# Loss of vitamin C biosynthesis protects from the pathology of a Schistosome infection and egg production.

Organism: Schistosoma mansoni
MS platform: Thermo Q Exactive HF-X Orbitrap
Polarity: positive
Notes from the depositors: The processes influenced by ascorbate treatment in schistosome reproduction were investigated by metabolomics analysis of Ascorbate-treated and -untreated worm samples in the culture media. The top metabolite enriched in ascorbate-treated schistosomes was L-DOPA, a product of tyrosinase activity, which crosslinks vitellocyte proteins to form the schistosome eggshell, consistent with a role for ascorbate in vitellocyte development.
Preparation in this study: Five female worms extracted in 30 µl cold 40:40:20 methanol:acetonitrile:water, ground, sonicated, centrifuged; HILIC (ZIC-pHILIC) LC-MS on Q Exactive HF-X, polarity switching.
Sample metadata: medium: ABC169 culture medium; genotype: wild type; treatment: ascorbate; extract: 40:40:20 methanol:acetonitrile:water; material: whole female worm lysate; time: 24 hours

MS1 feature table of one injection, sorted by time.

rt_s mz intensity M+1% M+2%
484 133.097 2.2e5 - -
484 199.180 2.2e5 - -
484 182.081 1.9e5 - -
484 140.010 1.7e5 - -
484 345.105 1.5e5 - -
484 97.076 1.4e5 - -
484 170.094 1.3e5 - -
485 86.096 1.9e6 - -
485 113.071 1.8e6 - -
485 125.000 1.4e6 - -
485 531.135 1.4e6 18 -
485 222.029 9.6e5 - -
485 98.984 8.0e5 - -
485 386.025 6.5e5 - -
485 202.070 6.0e5 - -
485 395.160 4.9e5 - -
485 666.130 4.8e5 - -
485 695.131 4.1e5 - -
485 553.116 4.0e5 - -
485 225.410 3.4e5 - -
485 387.198 3.0e5 - -
485 241.079 2.6e5 - -
485 166.026 2.5e5 - -
485 340.027 2.4e5 - -
485 575.098 1.5e5 - -
485 145.133 1.4e5 - -
485 111.044 9.8e4 - -
486 370.051 1.9e6 12 -
486 201.086 4.3e5 - -
486 513.138 3.6e5 - -
486 156.065 3.4e5 - -
486 263.049 2.5e5 - -
486 259.092 2.3e5 - -
486 183.417 2.3e5 - -
486 392.033 2.2e5 - -
486 87.016 2.1e5 - -
486 257.053 1.9e5 - -
486 206.991 1.7e5 - -
486 372.150 1.6e5 - -
486 464.142 1.5e5 - -
